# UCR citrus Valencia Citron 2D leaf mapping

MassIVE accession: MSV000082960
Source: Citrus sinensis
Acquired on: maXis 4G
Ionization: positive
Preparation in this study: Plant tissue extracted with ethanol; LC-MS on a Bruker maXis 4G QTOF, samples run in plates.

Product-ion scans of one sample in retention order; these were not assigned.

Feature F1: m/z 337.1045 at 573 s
**5-20%** 123.9813, 143.9775, 159.0351, 179.0312, 185.0094, 191.0377, 197.0634, 205.0127, 221.1945, 258.8584, 274.9166, 303.0661, 308.7765, 308.9321, 312.8827, 313.9075, 331.2101
**50-100%** 337.1055

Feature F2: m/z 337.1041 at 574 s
**5-20%** 111.1154, 142.9877, 157.0129, 169.0203, 189.0768, 237.0260, 240.0579, 241.0713, 275.1013, 306.0960, 309.9074, 310.0661, 310.8454, 315.1040, 324.3816, 327.0363, 332.0489
**50-100%** 337.1040

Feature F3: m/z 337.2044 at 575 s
**20-50%** 140.9810, 142.9813, 155.9684, 164.9974, 184.9888, 189.0479, 211.0373, 211.0610, 227.0576, 239.0327, 253.0526, 257.0883, 318.1154, 319.1906
**50-100%** 189.0113, 315.1066, 335.1593, 337.2042

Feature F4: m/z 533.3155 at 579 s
**0-5%** 181.0849, 183.1051, 192.0808, 194.0977, 208.1135, 209.1173, 220.1127, 221.1160, 236.1371, 343.3789, 445.2578, 446.2724, 457.3137, 533.3167
**5-20%** 234.1261, 235.1378, 251.1618
**50-100%** 250.1577

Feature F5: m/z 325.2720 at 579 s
**5-20%** 141.0892, 170.0614, 231.8934, 234.0559, 239.0754, 243.0230, 246.8874, 251.1442, 256.8781, 259.0270, 259.8953, 280.8976, 301.1052, 304.1818, 306.1650, 306.8559
**20-50%** 271.0963
**50-100%** 325.2730

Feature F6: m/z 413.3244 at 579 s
**5-20%** 83.0238, 130.9909, 159.0359, 202.1413, 291.9040, 292.8781, 310.9160, 319.3810, 339.2230, 357.8519, 359.8657, 366.0418, 388.1688, 393.2311, 394.2316
**20-50%** 367.2477, 388.3855
**50-100%** 413.3182

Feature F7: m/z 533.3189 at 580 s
**0-5%** 195.0959, 204.0830, 208.8039, 209.1236, 221.1167, 231.0980, 252.1695, 374.2242, 411.2107, 449.8118, 491.8582, 531.6668, 533.3260
**5-20%** 220.1115, 234.1266, 235.1322, 251.1603
**50-100%** 250.1588

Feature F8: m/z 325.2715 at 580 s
**5-20%** 119.9942, 155.0157, 155.0810, 163.0062, 201.0821, 217.0490, 221.0396, 239.0680, 263.8925, 271.1037, 283.0603, 284.9008, 286.3170, 298.9114, 301.9662, 311.9576
**20-50%** 306.1566
**50-100%** 325.2696

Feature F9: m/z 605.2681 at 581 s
**5-20%** 213.0509, 310.1058, 329.6784, 339.1191, 353.3856, 462.1966, 475.2102, 485.2321, 531.2555, 557.2133, 559.2048, 559.2386, 588.2549, 591.2589, 603.4438
**20-50%** 587.2594
**50-100%** 338.1006, 605.2641

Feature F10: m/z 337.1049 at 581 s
**5-20%** 109.0943, 125.9898, 162.1403, 183.0352, 241.2148, 242.1367, 266.1052, 277.8865, 283.1642, 308.9068, 313.9566, 318.2507, 320.1934, 326.0658, 330.8997, 331.2104, 335.1991
**50-100%** 337.1069

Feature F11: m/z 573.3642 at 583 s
**5-20%** 81.0719, 85.0994, 240.9481, 243.2210, 253.9351, 277.1655, 288.0095, 364.0905, 373.1899, 420.8352, 426.3361, 429.3118, 439.1856, 528.8011
**20-50%** 187.0979, 242.2196, 427.3060
**50-100%** 241.2152

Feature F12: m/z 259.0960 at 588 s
**0-5%** 128.0655, 175.0328, 175.0636, 179.0828, 226.0709, 237.0684, 243.0600, 244.0725, 248.9575, 252.9401, 253.9464
**5-20%** 174.0316, 189.0547, 217.0551, 217.0817, 229.0502
**20-50%** 205.0487
**50-100%** 259.0981

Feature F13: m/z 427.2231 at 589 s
**5-20%** 124.9693, 133.0639, 205.1206, 229.1909, 288.9193, 299.8946, 302.8706, 318.8696, 367.8689, 370.8766, 376.0438, 381.2144, 394.0475, 395.4845, 411.1357, 418.8655, 425.1278
**50-100%** 427.2230

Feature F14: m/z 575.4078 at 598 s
**5-20%** 183.1521, 184.1511, 250.1632, 261.1550, 324.2277, 340.2650, 358.2137, 420.3539, 437.3121, 450.7430, 453.3574, 519.3683, 522.3834, 575.4008
**20-50%** 199.1780, 227.1751, 518.8624
**50-100%** 86.0968

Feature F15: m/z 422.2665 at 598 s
**5-20%** 131.0461, 159.0422, 163.1495, 175.0401, 190.0595, 203.0659, 212.0775, 243.1048, 256.1085, 295.1322, 309.1469, 352.1454, 376.6654
**20-50%** 269.1174, 281.1200, 405.2411
**50-100%** 189.0545, 255.1020

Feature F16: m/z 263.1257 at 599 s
**5-20%** 141.0258, 180.0426, 184.0498, 187.0523, 241.1152, 243.1053, 243.8941, 261.1222
**20-50%** 159.0391, 222.0970, 231.1042, 240.0866, 249.1109, 252.1191
**50-100%** 168.0441, 177.0485, 186.0507, 240.1081

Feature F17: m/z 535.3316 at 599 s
**0-5%** 167.0729, 169.0888, 180.0828, 182.0941, 183.0967, 184.1115, 237.1546, 254.1728, 313.1461, 335.1756, 448.3125, 501.7892, 535.3264
**5-20%** 181.0875, 197.1163, 253.1772
**20-50%** 196.1112
**50-100%** 252.1751

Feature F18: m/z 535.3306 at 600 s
**0-5%** 123.1180, 167.0733, 181.0901, 184.1105, 198.1288, 252.1098, 408.3297, 477.3296, 511.0069
**5-20%** 237.1496, 251.1610, 253.1762, 381.4143, 396.1323, 447.2807, 535.3247
**20-50%** 196.1112
**50-100%** 252.1736

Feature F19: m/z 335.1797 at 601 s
**5-20%** 85.0638, 85.1060, 159.0277, 165.1620, 167.0013, 206.0476, 221.0341, 222.1062, 242.2293, 243.0580, 250.9811, 274.0870, 331.2201
**20-50%** 203.0248, 241.2142, 261.0637, 279.0746
**50-100%** 335.1805

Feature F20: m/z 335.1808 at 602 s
**5-20%** 110.0994, 111.0467, 159.0310, 185.0126, 199.9533, 242.2230, 243.0484, 244.0696, 245.9913, 265.0509, 275.1524, 279.0764, 298.1702
**20-50%** 109.1036, 203.0227, 241.2204
**50-100%** 261.0648, 335.1812

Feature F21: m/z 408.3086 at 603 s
**5-20%** 108.0408, 150.0891, 164.1003, 179.1168, 220.1659, 222.1803, 232.9372, 236.1731, 251.1841, 267.1665, 302.8217, 353.4311, 406.2946
**20-50%** 81.0186, 266.1702, 362.3052
**50-100%** 221.1743, 250.1769

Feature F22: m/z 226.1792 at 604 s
**5-20%** 133.9716, 143.9932, 184.1403, 224.0810
**20-50%** 81.0723, 161.9665, 168.0383, 173.0719, 187.0383, 192.1469, 192.9101, 209.1585, 212.1488, 220.9092
**50-100%** 173.1352, 175.0408, 221.1478, 226.1772

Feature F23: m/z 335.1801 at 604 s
**5-20%** 123.0216, 133.0543, 151.0269, 165.1652, 185.0127, 186.0170, 203.0257, 221.0284, 261.0634, 294.2267, 303.2108, 303.7360, 312.2271, 313.2057, 331.7574
**20-50%** 241.2193, 331.2136
**50-100%** 335.1786

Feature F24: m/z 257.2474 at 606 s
**50-100%** 75.0459, 89.0591, 97.1021, 98.9758, 123.8440, 149.1308, 189.0494, 193.0707, 205.0506, 213.0522, 216.0834, 217.0387, 227.0680, 227.1976, 229.0383, 231.1019, 233.9000, 251.9166

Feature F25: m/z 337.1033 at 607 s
**5-20%** 159.0465, 161.1282, 199.0990, 203.0244, 219.1440, 223.1963, 244.9525, 250.1171, 251.1459, 257.2509, 267.0905, 269.9250, 312.3855
**20-50%** 294.2300, 331.2153, 335.1807, 335.2230
**50-100%** 337.1043

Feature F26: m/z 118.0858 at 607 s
**0-5%** 93.9613
**5-20%** 94.9435, 95.0275, 105.9392
**50-100%** 118.0844

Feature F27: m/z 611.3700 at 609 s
**0-5%** 281.1578, 288.1793, 290.3431, 291.1783, 312.1694, 403.6781, 411.2558, 411.7549, 442.4885, 474.6991, 568.5328, 598.3796, 609.4064
**5-20%** 324.1832, 484.2953, 548.4520, 603.3919
**50-100%** 611.3723

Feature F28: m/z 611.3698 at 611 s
**5-20%** 133.0897, 209.0185, 355.2168, 357.8642, 374.9310, 381.2057, 396.2652, 418.7799, 429.3459, 441.2574, 449.8597, 492.1853, 530.8121, 540.8344, 557.2494, 597.3792, 604.7991
**50-100%** 611.3740

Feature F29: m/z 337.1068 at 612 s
**20-50%** 80.9483, 216.8911, 229.0764, 307.1425
**50-100%** 185.0092, 201.1644, 220.0505, 243.1080, 271.9622, 297.0380, 297.9044, 308.8671, 308.9008, 309.2640, 318.1950, 331.8771, 335.2191, 335.2863

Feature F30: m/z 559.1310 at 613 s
**0-5%** 223.0432, 223.0685, 224.0694, 225.0419, 225.0605, 226.0440, 283.0401, 287.0146, 299.0815, 301.0600, 335.8874, 357.0652, 371.0963, 372.1034, 373.0988, 374.1013, 375.0964
**50-100%** 559.1309

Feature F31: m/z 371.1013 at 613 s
**5-20%** 91.0579, 133.0122, 212.9553, 225.0421, 257.0982, 265.0207, 283.0325, 286.0043, 300.0643, 303.9116, 321.1063, 355.0310, 356.0593
**20-50%** 268.9751, 285.0063, 299.0573, 357.0685
**50-100%** 355.0717

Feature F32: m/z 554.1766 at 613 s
**5-20%** 224.0688, 226.0456, 266.9974, 281.0519, 285.0078, 287.0020, 297.0838, 300.0659, 301.0576, 359.0265
**20-50%** 225.0440, 356.0722, 372.0995, 373.0947
**50-100%** 223.0627, 299.0630, 355.0674, 371.1020

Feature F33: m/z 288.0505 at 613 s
**5-20%** 90.9766, 109.0304, 132.9587, 142.9385, 161.0746, 175.1110, 202.0738, 225.0493, 235.8918, 242.0367, 264.9455, 270.0990, 271.1458, 280.0352, 281.0309, 284.2889, 286.2930
**50-100%** 288.0493

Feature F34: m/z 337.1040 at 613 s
**5-20%** 109.0661, 163.1382, 195.1755, 224.9455, 236.2327, 283.6880, 284.6890, 298.2155, 299.8998, 302.1813, 304.2190, 305.3770, 308.0826, 315.1090, 331.2165, 335.2194, 335.2991
**50-100%** 337.1036

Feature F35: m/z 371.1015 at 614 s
**5-20%** 149.0390, 225.0445, 266.9947, 284.9765, 303.0227, 305.0231, 305.1056, 317.8988, 320.8863, 354.8080, 355.8895
**20-50%** 167.0560, 299.0601, 300.0683, 356.0728, 357.0677
**50-100%** 285.0112, 355.0656

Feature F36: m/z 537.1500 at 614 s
**5-20%** 83.0268, 219.0041, 224.0598, 281.0453, 283.0466, 284.9738, 288.0277, 373.0923
**20-50%** 223.0621, 252.1748, 287.0009, 356.0738, 372.1044
**50-100%** 225.0434, 285.0100, 299.0622, 355.0684, 371.0967

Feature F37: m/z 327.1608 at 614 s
**5-20%** 88.0691, 109.0662, 172.1736, 203.0258, 230.8725, 241.0497, 268.2698, 284.9770, 286.8456, 295.1185, 297.1118, 301.0889
**20-50%** 211.0762, 243.1018, 271.0953, 285.2953, 286.3111
**50-100%** 284.2961

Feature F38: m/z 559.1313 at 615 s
**0-5%** 112.0255, 165.0589, 206.9325, 223.0456, 226.0324, 239.9655, 278.9027, 315.0073, 357.0542, 379.2867, 386.0630, 408.8108, 467.1715, 497.2046, 526.2826, 557.3530
**5-20%** 378.2876
**50-100%** 559.1341

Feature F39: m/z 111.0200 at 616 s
**0-5%** 100.1367, 106.1378
**5-20%** 88.9980, 96.0074, 97.0583, 100.0110, 107.0117, 108.0213
**20-50%** 88.0036, 98.0064, 106.0156, 109.0183
**50-100%** 97.0089

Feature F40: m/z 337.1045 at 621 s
**5-20%** 137.1379, 170.1065, 175.9052, 185.9443, 195.0516, 212.8733, 247.8874, 267.1787, 271.8714, 295.9097, 296.3303, 307.8696, 310.0995, 312.8382, 328.2526, 331.2052, 332.8282
**50-100%** 337.1033

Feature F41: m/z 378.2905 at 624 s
**0-5%** 81.0701, 121.0340, 131.0010, 167.0252, 207.2075, 245.1239, 245.1610, 342.2383, 342.3081, 360.2469
**5-20%** 112.0272, 149.0145, 223.0492, 267.2675, 341.2354, 341.3038
**20-50%** 359.2466
**50-100%** 378.2894

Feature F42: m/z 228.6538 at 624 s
**5-20%** 148.9968, 173.0606, 186.9503, 227.0682
**20-50%** 90.9722, 131.0014, 131.0479, 149.0160, 201.0904, 204.9443, 211.0736, 213.0448, 217.1436, 226.1494, 227.1308
**50-100%** 159.0424, 175.0385, 187.0381

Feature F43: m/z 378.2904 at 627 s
**0-5%** 151.0920, 323.2301, 342.2370, 354.1997, 367.1230
**5-20%** 83.0870, 85.1019, 112.0283, 124.0970, 131.0030, 223.0506, 245.1591, 267.2702, 341.2321, 341.3042, 359.2451, 359.3149
**50-100%** 378.2883

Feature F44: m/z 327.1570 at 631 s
**5-20%** 187.0419, 209.0818, 210.8797, 226.0545, 243.0676, 255.0663, 259.1171, 274.2011, 279.9099, 280.0057, 286.3137, 297.1112, 309.2502, 325.3380
**20-50%** 239.0745, 261.8946, 284.8906
**50-100%** 327.1614

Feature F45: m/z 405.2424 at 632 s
**0-5%** 139.9673, 159.0460, 167.1454, 175.0490, 186.0681, 187.0425, 197.0614, 352.1741, 357.1871, 382.2937
**5-20%** 211.0724, 290.0974, 342.8655, 359.8481, 373.2809, 374.7420
**50-100%** 243.1031, 405.2423

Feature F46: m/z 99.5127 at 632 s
**20-50%** 92.9468
**50-100%** 79.0179, 97.0083, 97.0302

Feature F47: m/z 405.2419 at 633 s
**5-20%** 154.0838, 159.0397, 197.8856, 198.0648, 232.8778, 244.1095, 263.1126, 283.0887, 290.9137, 332.8755, 341.8166, 346.2309, 382.2235, 402.7431, 403.2765, 403.3558
**20-50%** 243.1043
**50-100%** 405.2414

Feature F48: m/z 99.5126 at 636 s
**5-20%** 78.9979, 87.0026, 88.0266
**50-100%** 88.0059, 97.0100

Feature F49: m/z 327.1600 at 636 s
**5-20%** 81.0707, 85.0989, 210.8832, 228.9297, 233.9064, 238.8756, 239.0750, 243.1146, 243.9017, 244.9454, 253.9139, 255.1959, 284.2729, 284.9124
**20-50%** 241.0482, 285.1098
**50-100%** 271.0959, 327.1629

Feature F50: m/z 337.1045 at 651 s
**5-20%** 141.9816, 188.8663, 193.8977, 203.8796, 231.9342, 233.9012, 255.9979, 272.9574, 277.1888, 280.8231, 297.1012, 297.8589, 299.8820, 306.8712, 326.9121, 335.3169
**50-100%** 337.1075

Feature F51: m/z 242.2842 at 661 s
**5-20%** 176.9020, 178.9598, 189.0190, 190.0591, 201.9641, 202.0829, 202.9781, 203.8832, 227.0703, 229.0903, 233.9061
**20-50%** 131.0506, 177.0499, 189.0523, 201.0501, 228.0857, 238.1476
**50-100%** 242.2816

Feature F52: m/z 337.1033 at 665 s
**20-50%** 140.9826, 274.8247, 279.0814, 290.2466, 298.3072, 308.9005
**50-100%** 83.0857, 233.8221, 265.8672, 273.8685, 284.1114, 288.8837, 291.9328, 297.3495, 310.8603, 312.8835, 327.7710, 332.1381

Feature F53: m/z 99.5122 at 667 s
**20-50%** 88.0235, 96.9112, 98.0066
**50-100%** 88.0056, 97.0086

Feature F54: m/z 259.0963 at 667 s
**0-5%** 108.9905, 188.0248, 244.0691
**5-20%** 182.0798, 189.0574, 202.0317, 216.9026, 217.0452, 217.0831, 229.0477, 231.0575, 234.9378, 243.0573, 252.9548, 253.9098, 257.2759
**20-50%** 205.0488
**50-100%** 259.0996

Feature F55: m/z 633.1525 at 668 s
**0-5%** 169.0560, 193.1254, 220.9163, 223.0485, 224.0637, 225.0500, 263.2420, 286.0193, 287.0042, 299.0672, 301.0567, 351.2144, 357.0698, 371.1032, 373.0964, 374.1073
**5-20%** 372.1030
**50-100%** 633.1485

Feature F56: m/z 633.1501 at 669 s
**0-5%** 223.0610, 225.0479, 285.0095, 287.0168, 300.0652, 301.0593, 338.1021, 355.0773, 356.0646, 357.0631, 359.0338, 361.0348, 371.0981, 372.0989, 374.1016, 447.1065
**5-20%** 373.1020
**50-100%** 633.1495

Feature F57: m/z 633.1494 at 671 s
**5-20%** 81.0318, 87.0464, 117.0922, 181.1345, 225.0414, 225.0791, 301.0600, 355.0834, 357.0713, 372.0950, 373.0956, 406.8841, 448.1471, 452.4096, 554.5197, 588.9570, 629.7891
**50-100%** 633.1516

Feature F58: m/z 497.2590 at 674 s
**5-20%** 174.9841, 176.9849, 225.0407, 228.0588, 229.0510, 279.0848, 332.1170, 337.1481, 480.3056, 494.5381
**20-50%** 97.0294, 127.0379, 227.0400, 335.2580, 336.1531, 337.1632
**50-100%** 335.1507, 497.2621

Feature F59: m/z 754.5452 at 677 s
**0-5%** 189.1243, 229.0764, 271.2090, 304.2610, 306.2869, 431.8994, 500.3243, 510.3009, 534.2923, 549.0363, 574.4695, 618.5608, 743.0631, 744.6224, 751.4947, 752.5248
**5-20%** 184.0718
**50-100%** 754.5464

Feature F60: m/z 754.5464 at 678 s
**0-5%** 117.0887, 121.1004, 145.0546, 180.1755, 185.0753, 235.1549, 385.1528, 396.2400, 456.8421, 500.3272, 529.3171, 560.1098, 577.9933, 646.7723, 660.5063, 736.5560
**20-50%** 184.0711
**50-100%** 754.5456
